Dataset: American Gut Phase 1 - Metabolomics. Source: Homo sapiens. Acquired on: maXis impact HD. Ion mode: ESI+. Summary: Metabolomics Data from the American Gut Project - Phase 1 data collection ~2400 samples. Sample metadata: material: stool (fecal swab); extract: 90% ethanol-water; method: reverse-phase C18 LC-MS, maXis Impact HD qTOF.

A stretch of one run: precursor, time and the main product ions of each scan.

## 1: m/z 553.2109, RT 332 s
553.2092 (rel. 100); 551.3052 (rel. 6); 551.2168 (rel. 5); 512.1610 (rel. 9); 511.1588 (rel. 23); 510.1589 (rel. 46); 493.2430 (rel. 4); 493.1476 (rel. 6); 475.3447 (rel. 6); 474.3430 (rel. 11); 473.3400 (rel. 18); 418.1803 (rel. 7); 403.1140 (rel. 4); 402.1084 (rel. 23); 375.1243 (rel. 11); 289.1826 (rel. 6); 233.0893 (rel. 5); 227.1931 (rel. 6)

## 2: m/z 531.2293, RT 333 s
531.2288 (rel. 77); 514.2254 (rel. 12); 513.2192 (rel. 40); 489.1815 (rel. 16); 485.2225 (rel. 9); 396.1891 (rel. 9); 395.1845 (rel. 20); 394.1804 (rel. 100); 380.1245 (rel. 10); 378.1880 (rel. 11); 376.1710 (rel. 17); 362.1168 (rel. 19); 294.1261 (rel. 22); 277.1013 (rel. 23); 251.1202 (rel. 8); 250.1054 (rel. 11); 249.1075 (rel. 14); 234.0850 (rel. 10)

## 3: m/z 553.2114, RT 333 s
553.2089 (rel. 100); 551.2978 (rel. 16); 551.2386 (rel. 5); 550.3100 (rel. 4); 511.1546 (rel. 13); 510.1562 (rel. 35); 474.3470 (rel. 8); 473.3434 (rel. 25); 423.1013 (rel. 4); 417.1700 (rel. 5); 403.1134 (rel. 6); 402.1147 (rel. 20); 401.2223 (rel. 4); 380.7249 (rel. 4); 375.1140 (rel. 5); 227.2042 (rel. 11); 165.1663 (rel. 5); 117.0641 (rel. 4)

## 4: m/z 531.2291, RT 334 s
531.2273 (rel. 64); 514.2220 (rel. 11); 513.2177 (rel. 30); 489.1825 (rel. 20); 395.1823 (rel. 23); 394.1816 (rel. 100); 379.1184 (rel. 10); 378.1835 (rel. 12); 376.1700 (rel. 24); 362.1152 (rel. 14); 348.1740 (rel. 12); 294.1284 (rel. 17); 280.0754 (rel. 14); 278.1028 (rel. 12); 277.1017 (rel. 37); 251.1240 (rel. 12); 249.1048 (rel. 18); 234.0818 (rel. 12)

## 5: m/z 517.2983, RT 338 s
517.2973 (rel. 100); 515.3553 (rel. 4); 515.2109 (rel. 4); 497.2970 (rel. 2); 468.2920 (rel. 3); 460.3108 (rel. 2); 459.2940 (rel. 10); 363.1627 (rel. 4); 355.2333 (rel. 2); 345.2538 (rel. 3); 291.1512 (rel. 3); 231.0811 (rel. 2); 227.2042 (rel. 4); 199.1681 (rel. 12); 187.1083 (rel. 3); 184.0719 (rel. 11); 133.0830 (rel. 3); 104.1044 (rel. 3)

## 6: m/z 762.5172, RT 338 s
762.5231 (rel. 51); 745.4926 (rel. 5); 200.1710 (rel. 15); 199.1682 (rel. 100); 177.1120 (rel. 4); 133.0846 (rel. 11); 89.0584 (rel. 9)

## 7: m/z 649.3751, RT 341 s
649.3785 (rel. 100); 647.4349 (rel. 16); 646.4288 (rel. 6); 601.3945 (rel. 10); 600.8818 (rel. 12); 600.3752 (rel. 12); 598.4044 (rel. 7); 597.9021 (rel. 5); 591.2827 (rel. 5); 345.2057 (rel. 6); 327.2108 (rel. 6); 309.1801 (rel. 5); 288.2036 (rel. 4); 281.1776 (rel. 5); 202.1170 (rel. 4); 200.1728 (rel. 5); 168.1095 (rel. 4); 133.0846 (rel. 5)

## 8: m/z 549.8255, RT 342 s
547.3461 (rel. 100); 515.3436 (rel. 7); 512.8234 (rel. 15); 512.3272 (rel. 22); 509.8474 (rel. 21); 502.3295 (rel. 10); 501.3313 (rel. 13); 473.3474 (rel. 10); 468.3842 (rel. 8); 451.3651 (rel. 6); 439.1775 (rel. 8); 438.1691 (rel. 22); 290.1732 (rel. 6); 199.1691 (rel. 9); 177.1084 (rel. 11); 133.0848 (rel. 13); 131.0863 (rel. 8); 105.0301 (rel. 10)

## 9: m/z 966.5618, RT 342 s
891.6140 (rel. 7); 872.5902 (rel. 6); 871.5887 (rel. 18); 870.5858 (rel. 66); 869.5810 (rel. 100); 865.6312 (rel. 10); 851.5750 (rel. 7); 677.4458 (rel. 13); 578.8498 (rel. 6); 553.3634 (rel. 8); 552.3617 (rel. 12); 550.3582 (rel. 10); 548.3311 (rel. 9); 467.1001 (rel. 6); 371.1663 (rel. 18); 344.1696 (rel. 11); 313.2747 (rel. 11); 211.1490 (rel. 6)

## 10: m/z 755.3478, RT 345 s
755.3495 (rel. 100); 753.3761 (rel. 73); 752.4757 (rel. 12); 752.3778 (rel. 16); 751.3954 (rel. 38); 695.3276 (rel. 29); 693.3503 (rel. 13); 671.4886 (rel. 10); 633.3187 (rel. 10); 582.8058 (rel. 9); 576.2872 (rel. 9); 515.2612 (rel. 8); 253.1922 (rel. 9); 221.1354 (rel. 9); 197.1334 (rel. 12); 133.0847 (rel. 19); 125.0628 (rel. 8); 89.0598 (rel. 10)

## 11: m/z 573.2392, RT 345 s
573.2396 (rel. 100); 534.8387 (rel. 6); 534.3370 (rel. 13); 531.8604 (rel. 8); 495.3871 (rel. 5); 480.1771 (rel. 5); 444.1793 (rel. 6); 373.1855 (rel. 5); 322.1245 (rel. 5); 306.1302 (rel. 7); 304.1134 (rel. 7); 296.1422 (rel. 5); 293.1216 (rel. 6); 266.0924 (rel. 6); 213.0701 (rel. 11); 185.0749 (rel. 23); 133.0822 (rel. 6); 123.0255 (rel. 5)

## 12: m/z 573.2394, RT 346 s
573.2389 (rel. 100); 535.3405 (rel. 5); 534.3441 (rel. 14); 531.8551 (rel. 6); 454.2049 (rel. 5); 449.2076 (rel. 5); 443.1799 (rel. 6); 324.1350 (rel. 9); 322.1265 (rel. 6); 307.1414 (rel. 7); 297.1472 (rel. 6); 293.1254 (rel. 5); 282.1248 (rel. 5); 213.0685 (rel. 6); 186.0791 (rel. 7); 185.0756 (rel. 12); 165.0700 (rel. 6); 133.0856 (rel. 13)

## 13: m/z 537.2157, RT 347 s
537.2175 (rel. 100); 534.3804 (rel. 4); 496.1709 (rel. 5); 495.1663 (rel. 12); 494.1581 (rel. 55); 491.3082 (rel. 3); 490.8091 (rel. 5); 490.3107 (rel. 17); 488.3376 (rel. 7); 487.8261 (rel. 4); 479.3163 (rel. 3); 418.1804 (rel. 4); 417.2166 (rel. 6); 417.1842 (rel. 4); 408.1201 (rel. 4); 407.1116 (rel. 3); 402.1164 (rel. 13); 232.1347 (rel. 3)

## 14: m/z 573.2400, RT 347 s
573.2383 (rel. 100); 571.3517 (rel. 5); 534.8500 (rel. 8); 534.3272 (rel. 9); 532.3634 (rel. 6); 531.8620 (rel. 7); 495.3894 (rel. 6); 443.1789 (rel. 9); 373.1730 (rel. 6); 320.1464 (rel. 8); 307.1430 (rel. 12); 293.1213 (rel. 8); 292.1219 (rel. 6); 276.1217 (rel. 6); 199.1259 (rel. 6); 185.0778 (rel. 13); 183.0573 (rel. 7); 169.1932 (rel. 5)

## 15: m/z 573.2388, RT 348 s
573.2382 (rel. 100); 534.3390 (rel. 15); 495.3868 (rel. 12); 450.2740 (rel. 7); 444.1794 (rel. 8); 443.1748 (rel. 20); 439.2538 (rel. 8); 412.1570 (rel. 7); 404.3020 (rel. 8); 320.1042 (rel. 7); 307.1399 (rel. 9); 305.1245 (rel. 8); 243.1485 (rel. 8); 185.1211 (rel. 7); 185.0799 (rel. 15); 165.0724 (rel. 8); 133.0845 (rel. 30); 89.0593 (rel. 14)

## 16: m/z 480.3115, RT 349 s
480.3112 (rel. 100); 419.0581 (rel. 8); 371.2591 (rel. 66); 353.2436 (rel. 20); 339.2865 (rel. 14); 336.2418 (rel. 10); 335.2354 (rel. 9); 325.2478 (rel. 44); 307.2421 (rel. 15); 301.2112 (rel. 10); 283.1669 (rel. 8); 198.1355 (rel. 11); 197.1358 (rel. 9); 174.1244 (rel. 11); 159.1150 (rel. 8); 147.1137 (rel. 8); 119.0825 (rel. 9); 110.0592 (rel. 23)

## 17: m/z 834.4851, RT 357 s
739.5095 (rel. 9); 738.5046 (rel. 41); 737.5042 (rel. 100); 719.4897 (rel. 5)

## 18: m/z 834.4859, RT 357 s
739.5046 (rel. 9); 738.5066 (rel. 39); 737.5024 (rel. 100); 737.4260 (rel. 5)

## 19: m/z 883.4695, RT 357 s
883.4698 (rel. 100); 881.5405 (rel. 2); 881.0099 (rel. 1); 805.5833 (rel. 2); 804.5741 (rel. 2); 803.5779 (rel. 5); 784.5258 (rel. 3); 783.5323 (rel. 18); 782.5320 (rel. 32); 781.5280 (rel. 8); 764.5180 (rel. 4); 763.5203 (rel. 6); 763.4021 (rel. 1); 385.1720 (rel. 2); 309.1854 (rel. 2); 308.1577 (rel. 2); 133.0852 (rel. 3); 89.0590 (rel. 4)

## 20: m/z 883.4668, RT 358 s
883.4672 (rel. 100); 881.4869 (rel. 4); 879.5340 (rel. 2); 804.5764 (rel. 3); 803.5748 (rel. 7); 784.5447 (rel. 3); 783.5341 (rel. 15); 782.5311 (rel. 42); 781.5286 (rel. 9); 764.5143 (rel. 2); 763.5194 (rel. 8); 551.7736 (rel. 3); 341.3101 (rel. 2); 221.1329 (rel. 2); 177.1132 (rel. 4); 133.0842 (rel. 4); 89.0590 (rel. 5); 87.0419 (rel. 4)

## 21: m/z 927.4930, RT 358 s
927.4921 (rel. 100); 925.4404 (rel. 8); 924.5758 (rel. 3); 868.4373 (rel. 2); 867.4123 (rel. 2); 848.6000 (rel. 5); 847.6002 (rel. 9); 828.5699 (rel. 7); 827.5632 (rel. 11); 827.4575 (rel. 2); 826.5598 (rel. 43); 825.5533 (rel. 10); 808.5507 (rel. 2); 807.5458 (rel. 10); 687.3395 (rel. 2); 197.1255 (rel. 2); 133.0852 (rel. 3); 89.0592 (rel. 3)

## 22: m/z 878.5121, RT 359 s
861.4883 (rel. 3); 783.5326 (rel. 12); 782.5317 (rel. 45); 781.5296 (rel. 100); 777.5814 (rel. 5); 177.1080 (rel. 3)

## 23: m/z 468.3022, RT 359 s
468.3078 (rel. 47); 457.3181 (rel. 12); 450.2920 (rel. 24); 407.2538 (rel. 15); 385.1732 (rel. 15); 373.2752 (rel. 13); 353.1626 (rel. 31); 345.3055 (rel. 12); 328.2890 (rel. 30); 327.2854 (rel. 100); 327.2471 (rel. 13); 216.0600 (rel. 22); 191.1173 (rel. 16); 189.1239 (rel. 18); 149.0942 (rel. 18); 133.0865 (rel. 15); 121.0968 (rel. 18); 85.1065 (rel. 14)

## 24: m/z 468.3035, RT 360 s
468.3029 (rel. 72); 466.2807 (rel. 10); 466.2437 (rel. 9); 449.3297 (rel. 8); 385.1808 (rel. 10); 373.2207 (rel. 11); 353.1529 (rel. 15); 328.2875 (rel. 13); 328.2609 (rel. 7); 327.2890 (rel. 100); 296.2888 (rel. 8); 287.2104 (rel. 10); 221.1510 (rel. 8); 208.1172 (rel. 11); 205.1232 (rel. 8); 189.1251 (rel. 10); 177.1084 (rel. 10); 102.0663 (rel. 8)

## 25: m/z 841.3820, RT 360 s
841.3896 (rel. 63); 839.4368 (rel. 100); 839.2498 (rel. 4); 837.5209 (rel. 5); 782.3713 (rel. 10); 781.3611 (rel. 13); 779.3888 (rel. 6); 759.5571 (rel. 7); 759.5252 (rel. 9); 719.4931 (rel. 5); 661.3182 (rel. 6); 599.3269 (rel. 4); 502.2954 (rel. 12); 385.1752 (rel. 4); 339.2340 (rel. 5); 279.2066 (rel. 11); 129.0689 (rel. 6); 89.0610 (rel. 5)

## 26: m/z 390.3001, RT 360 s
390.3013 (rel. 100); 387.1864 (rel. 9); 373.2954 (rel. 7); 372.0521 (rel. 8); 354.2772 (rel. 14); 331.2412 (rel. 7); 275.1946 (rel. 7); 212.1704 (rel. 7); 208.1726 (rel. 10); 191.1756 (rel. 15); 181.1234 (rel. 12); 177.1199 (rel. 7); 170.1014 (rel. 8); 160.0656 (rel. 11); 138.1253 (rel. 8); 123.1191 (rel. 7); 119.0493 (rel. 9); 109.1017 (rel. 10)

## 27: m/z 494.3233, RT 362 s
494.3251 (rel. 100); 491.3238 (rel. 11); 481.2637 (rel. 13); 477.0786 (rel. 12); 476.3182 (rel. 11); 446.7878 (rel. 13); 446.2783 (rel. 38); 444.8166 (rel. 17); 437.2491 (rel. 15); 404.2322 (rel. 10); 360.2060 (rel. 10); 339.2937 (rel. 57); 339.1393 (rel. 10); 299.1850 (rel. 15); 221.1161 (rel. 9); 179.1400 (rel. 16); 177.1124 (rel. 9); 133.0883 (rel. 22)

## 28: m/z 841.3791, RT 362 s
841.3856 (rel. 100); 839.4967 (rel. 8); 839.4133 (rel. 24); 837.5073 (rel. 7); 837.4227 (rel. 7); 781.3601 (rel. 32); 780.3846 (rel. 7); 779.3715 (rel. 7); 721.3451 (rel. 17); 661.3176 (rel. 9); 601.2916 (rel. 7); 539.2955 (rel. 6); 479.2686 (rel. 9); 339.2291 (rel. 11); 279.2118 (rel. 15); 276.0858 (rel. 10); 119.0869 (rel. 6); 89.0571 (rel. 14)

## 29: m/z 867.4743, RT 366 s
867.4738 (rel. 100); 865.4232 (rel. 18); 864.5831 (rel. 4); 809.4203 (rel. 5); 805.3973 (rel. 6); 787.5806 (rel. 15); 773.9152 (rel. 5); 768.5523 (rel. 4); 767.5344 (rel. 9); 766.5433 (rel. 27); 765.5319 (rel. 8); 747.5347 (rel. 7); 747.4919 (rel. 6); 626.3260 (rel. 6); 569.3010 (rel. 6); 509.2732 (rel. 5); 177.1134 (rel. 7); 89.0601 (rel. 5)

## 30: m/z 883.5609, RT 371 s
883.5622 (rel. 100); 882.0341 (rel. 9); 881.5296 (rel. 9); 881.4144 (rel. 2); 880.6061 (rel. 4); 880.0572 (rel. 2); 879.6055 (rel. 6); 879.0449 (rel. 1); 862.5785 (rel. 1); 683.3864 (rel. 1); 247.2040 (rel. 1); 228.2041 (rel. 5); 227.1994 (rel. 8); 177.1112 (rel. 1); 133.0849 (rel. 3); 89.0575 (rel. 1); 87.0430 (rel. 1)

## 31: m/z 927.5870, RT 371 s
927.5877 (rel. 100); 926.0630 (rel. 3); 925.6452 (rel. 1); 925.5571 (rel. 5); 925.4484 (rel. 1); 924.6409 (rel. 3); 924.5939 (rel. 2); 924.0748 (rel. 1); 923.6335 (rel. 7); 906.6111 (rel. 1); 749.4575 (rel. 2); 727.4146 (rel. 1); 229.2115 (rel. 1); 228.2022 (rel. 6); 227.1998 (rel. 15); 177.1104 (rel. 2); 133.0836 (rel. 2); 89.0600 (rel. 2)

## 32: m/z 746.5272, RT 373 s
746.5272 (rel. 75); 730.4988 (rel. 3); 729.5028 (rel. 8); 228.2031 (rel. 16); 227.1999 (rel. 100); 177.1110 (rel. 4); 133.0851 (rel. 10); 89.0589 (rel. 6)

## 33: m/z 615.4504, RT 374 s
615.4503 (rel. 17); 598.4235 (rel. 6); 597.4211 (rel. 18); 228.2030 (rel. 16); 227.1997 (rel. 100); 177.1109 (rel. 4); 133.0847 (rel. 7); 89.0589 (rel. 5)

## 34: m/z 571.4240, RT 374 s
571.4254 (rel. 8); 554.3969 (rel. 3); 553.3954 (rel. 15); 228.2035 (rel. 15); 227.1997 (rel. 100); 133.0851 (rel. 6); 89.0593 (rel. 4)

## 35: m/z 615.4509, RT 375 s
615.4507 (rel. 19); 598.4239 (rel. 5); 597.4210 (rel. 18); 228.2031 (rel. 15); 227.1997 (rel. 100); 133.0847 (rel. 6); 89.0589 (rel. 5)

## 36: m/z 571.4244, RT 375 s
571.4244 (rel. 8); 554.3969 (rel. 4); 553.3938 (rel. 13); 228.2029 (rel. 15); 227.1997 (rel. 100); 133.0851 (rel. 5); 89.0592 (rel. 4)

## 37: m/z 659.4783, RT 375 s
659.4781 (rel. 15); 642.4487 (rel. 3); 641.4471 (rel. 8); 228.2029 (rel. 15); 227.1997 (rel. 100); 177.1107 (rel. 3); 133.0848 (rel. 7); 89.0588 (rel. 6)

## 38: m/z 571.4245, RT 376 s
571.4249 (rel. 9); 554.3974 (rel. 4); 553.3954 (rel. 13); 228.2031 (rel. 15); 227.1998 (rel. 100); 133.0845 (rel. 5); 89.0589 (rel. 4)

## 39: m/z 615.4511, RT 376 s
615.4511 (rel. 13); 598.4249 (rel. 4); 597.4220 (rel. 12); 228.2028 (rel. 15); 227.1998 (rel. 100); 177.1103 (rel. 3); 133.0851 (rel. 6); 89.0593 (rel. 5)

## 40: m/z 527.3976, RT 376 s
527.3987 (rel. 5); 510.3708 (rel. 4); 509.3672 (rel. 16); 228.2030 (rel. 14); 227.1996 (rel. 100); 133.0847 (rel. 3); 89.0592 (rel. 3)

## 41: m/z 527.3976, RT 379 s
527.3979 (rel. 4); 510.3720 (rel. 5); 509.3682 (rel. 15); 228.2033 (rel. 15); 227.1996 (rel. 100); 133.0849 (rel. 3)

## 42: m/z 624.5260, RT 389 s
622.0284 (rel. 86); 540.0054 (rel. 7); 324.2583 (rel. 18); 323.2550 (rel. 100)

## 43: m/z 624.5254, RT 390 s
622.0287 (rel. 100); 540.0073 (rel. 7); 324.2572 (rel. 16); 323.2546 (rel. 89)

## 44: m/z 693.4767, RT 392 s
693.4778 (rel. 100); 691.3676 (rel. 28); 690.9855 (rel. 1); 690.9252 (rel. 4); 690.4284 (rel. 3); 637.3516 (rel. 1); 612.4568 (rel. 1); 611.4721 (rel. 3); 571.4138 (rel. 3); 395.2422 (rel. 2); 325.2721 (rel. 1); 178.1146 (rel. 1); 177.1064 (rel. 2); 147.1234 (rel. 1); 133.0853 (rel. 3); 121.0657 (rel. 1); 89.0586 (rel. 4); 87.0407 (rel. 3)

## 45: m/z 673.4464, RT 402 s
673.4512 (rel. 100); 671.4126 (rel. 2); 671.1376 (rel. 2); 670.5154 (rel. 2); 654.2849 (rel. 2); 551.3085 (rel. 2); 419.2203 (rel. 2); 417.3043 (rel. 2); 316.1871 (rel. 2); 311.2702 (rel. 2); 257.1407 (rel. 2); 255.2269 (rel. 3); 242.2735 (rel. 2); 227.1986 (rel. 4); 191.1004 (rel. 2); 161.1322 (rel. 2); 133.0846 (rel. 4); 89.0601 (rel. 3)

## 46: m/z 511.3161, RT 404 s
511.3192 (rel. 100); 509.4043 (rel. 5); 509.3293 (rel. 5); 508.8568 (rel. 3); 500.8297 (rel. 4); 500.3231 (rel. 4); 362.2200 (rel. 3); 315.7160 (rel. 7); 256.2320 (rel. 13); 255.2323 (rel. 77); 228.2033 (rel. 3); 227.1993 (rel. 11); 177.1100 (rel. 13); 166.0905 (rel. 4); 142.0280 (rel. 4); 133.0826 (rel. 15); 89.0588 (rel. 9); 81.0667 (rel. 5)

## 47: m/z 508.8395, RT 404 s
507.2960 (rel. 18); 506.4044 (rel. 7); 506.2895 (rel. 6); 447.2803 (rel. 5); 395.2267 (rel. 3); 387.2816 (rel. 3); 329.2492 (rel. 4); 256.2340 (rel. 19); 255.2309 (rel. 100); 227.1992 (rel. 27); 211.2034 (rel. 4); 199.0925 (rel. 3); 194.1255 (rel. 3); 177.1169 (rel. 7); 142.0268 (rel. 4); 133.0831 (rel. 15); 109.1004 (rel. 3); 89.0592 (rel. 15)

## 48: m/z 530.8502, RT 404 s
530.8505 (rel. 4); 529.3322 (rel. 32); 529.2962 (rel. 7); 528.3814 (rel. 4); 522.3361 (rel. 7); 291.2300 (rel. 4); 276.1613 (rel. 6); 256.2407 (rel. 10); 255.2310 (rel. 100); 232.2156 (rel. 5); 232.1297 (rel. 5); 231.2101 (rel. 4); 199.1207 (rel. 4); 177.1163 (rel. 6); 144.0778 (rel. 4); 133.0857 (rel. 14); 121.1019 (rel. 5); 89.0577 (rel. 13)

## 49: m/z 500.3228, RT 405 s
498.3447 (rel. 49); 498.3031 (rel. 28); 497.3446 (rel. 83); 497.2851 (rel. 13); 421.2429 (rel. 7); 379.2804 (rel. 6); 377.2082 (rel. 7); 315.2179 (rel. 7); 307.2637 (rel. 7); 259.2464 (rel. 11); 256.2339 (rel. 32); 255.2316 (rel. 100); 189.1685 (rel. 9); 166.0904 (rel. 15); 155.1107 (rel. 6); 133.0871 (rel. 17); 109.1021 (rel. 6); 81.0701 (rel. 7)

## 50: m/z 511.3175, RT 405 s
511.3181 (rel. 100); 509.3023 (rel. 8); 508.8495 (rel. 4); 500.8195 (rel. 3); 500.3161 (rel. 4); 256.2345 (rel. 18); 255.2329 (rel. 68); 255.1890 (rel. 3); 233.1735 (rel. 3); 228.2031 (rel. 3); 227.1991 (rel. 27); 178.1156 (rel. 4); 177.1133 (rel. 6); 175.1334 (rel. 5); 166.0874 (rel. 4); 133.0840 (rel. 11); 117.0930 (rel. 3); 89.0587 (rel. 8)

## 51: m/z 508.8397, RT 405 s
508.8347 (rel. 9); 507.3018 (rel. 15); 506.4060 (rel. 8); 506.3236 (rel. 7); 501.3306 (rel. 5); 500.8306 (rel. 6); 500.3167 (rel. 5); 256.2391 (rel. 13); 255.2309 (rel. 100); 232.1305 (rel. 5); 228.2019 (rel. 8); 227.1989 (rel. 47); 177.1118 (rel. 5); 157.0817 (rel. 4); 135.0823 (rel. 4); 133.0840 (rel. 16); 89.0598 (rel. 5); 81.0703 (rel. 6)

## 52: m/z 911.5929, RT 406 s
911.5930 (rel. 100); 909.6574 (rel. 2); 909.5823 (rel. 1); 909.4495 (rel. 5); 908.6442 (rel. 4); 908.5591 (rel. 1); 907.6428 (rel. 10); 891.6135 (rel. 1); 890.6121 (rel. 1); 683.3798 (rel. 1); 609.3398 (rel. 1); 549.3130 (rel. 1); 257.2369 (rel. 1); 256.2335 (rel. 5); 255.2322 (rel. 9); 177.1110 (rel. 1); 133.0847 (rel. 1); 89.0607 (rel. 1)

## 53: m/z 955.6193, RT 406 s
955.6200 (rel. 100); 953.6696 (rel. 2); 953.5125 (rel. 1); 952.6873 (rel. 2); 952.6675 (rel. 2); 952.5446 (rel. 2); 951.6699 (rel. 8); 951.5751 (rel. 1); 951.5409 (rel. 1); 951.4595 (rel. 1); 895.4681 (rel. 1); 727.4024 (rel. 1); 300.2619 (rel. 1); 257.2292 (rel. 1); 256.2314 (rel. 6); 255.2317 (rel. 11); 133.0828 (rel. 2); 89.0607 (rel. 3)

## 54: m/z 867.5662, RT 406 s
867.5670 (rel. 100); 865.6160 (rel. 1); 864.6213 (rel. 3); 864.5331 (rel. 1); 863.6165 (rel. 4); 863.5304 (rel. 1); 846.5770 (rel. 1); 639.3511 (rel. 1); 555.4457 (rel. 1); 257.2430 (rel. 1); 256.2352 (rel. 5); 255.2316 (rel. 8); 178.1140 (rel. 1); 133.0831 (rel. 1); 89.0593 (rel. 1)

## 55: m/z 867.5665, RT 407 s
867.5675 (rel. 100); 865.6157 (rel. 1); 864.6146 (rel. 3); 864.5427 (rel. 1); 863.6144 (rel. 5); 846.5841 (rel. 1); 639.3657 (rel. 1); 257.2348 (rel. 1); 256.2360 (rel. 4); 255.2318 (rel. 8); 177.1119 (rel. 1); 133.0856 (rel. 1)

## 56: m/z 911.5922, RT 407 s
911.5933 (rel. 100); 909.6581 (rel. 1); 909.4815 (rel. 2); 909.4380 (rel. 2); 908.6428 (rel. 3); 907.6373 (rel. 5); 890.6124 (rel. 1); 683.3823 (rel. 1); 257.2365 (rel. 1); 256.2345 (rel. 8); 255.2312 (rel. 11); 133.0847 (rel. 2); 89.0584 (rel. 1)

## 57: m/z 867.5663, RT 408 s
867.5670 (rel. 100); 865.6188 (rel. 1); 864.6134 (rel. 3); 863.6161 (rel. 6); 846.6006 (rel. 1); 639.3577 (rel. 1); 256.2343 (rel. 4); 255.2319 (rel. 8); 133.0843 (rel. 1); 89.0588 (rel. 1)

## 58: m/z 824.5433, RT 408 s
824.5441 (rel. 100); 820.5890 (rel. 2); 595.3286 (rel. 3); 256.2349 (rel. 2); 255.2308 (rel. 3)

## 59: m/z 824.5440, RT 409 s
824.5444 (rel. 100); 820.5912 (rel. 1); 595.3331 (rel. 3); 256.2343 (rel. 2); 255.2317 (rel. 3)

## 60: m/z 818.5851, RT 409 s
818.5856 (rel. 75); 801.5604 (rel. 6); 256.2341 (rel. 16); 255.2309 (rel. 100); 133.0850 (rel. 7); 89.0591 (rel. 8)
